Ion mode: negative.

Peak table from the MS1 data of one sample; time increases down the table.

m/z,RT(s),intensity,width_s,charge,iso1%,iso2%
633.344,854,9.8e0,6,-,-,-
706.456,854,3.8e1,15,-,-,-
101.931,854,1.9e1,4,-,-,-
189.855,854,1.2e1,3,-,-,-
274.805,855,2.0e1,4,-,-,-
113.929,855,1.3e1,4,-,-,-
168.990,855,6.1e0,5,-,-,-
144.926,856,5.2e1,31,-,-,-
708.479,856,4.6e1,14,-,-,-
465.341,856,1.9e1,4,-,-,-
831.503,856,1.8e1,3,-,-,-
816.510,856,3.7e1,10,-,-,-
216.860,856,2.4e1,4,-,-,-
123.904,856,1.2e1,7,-,-,-
114.940,857,2.3e1,7,-,-,-
742.475,857,2.7e1,2,-,-,-
709.176,857,5.0e0,3,-,-,-
697.481,860,1.7e1,4,-,-,-
713.190,860,1.3e1,7,-,-,-
137.011,860,1.8e1,25,-,-,-
465.355,861,1.6e1,4,-,-,-
101.935,861,2.4e1,7,-,-,-
134.901,861,2.1e1,4,-,-,-
172.867,861,1.5e1,4,-,-,-
272.794,861,1.2e1,6,-,-,-
485.290,862,3.4e1,9,-,-,-
154.953,862,7.1e0,6,-,-,-
789.458,862,1.0e1,4,-,-,-
128.936,862,7.3e0,3,-,-,-
709.453,863,2.5e1,5,-,-,-
325.194,863,2.3e1,4,-,-,-
176.861,863,1.3e1,5,-,-,-
270.873,863,9.1e0,4,-,-,-
199.857,864,4.7e1,12,-,-,-
599.339,864,1.2e1,3,-,-,-
840.502,864,7.1e0,3,-,-,-
216.859,865,2.3e1,4,-,-,-
684.506,865,7.1e0,4,-,-,-
113.932,865,2.1e1,5,-,-,-
815.500,866,6.3e1,5,-,-,-
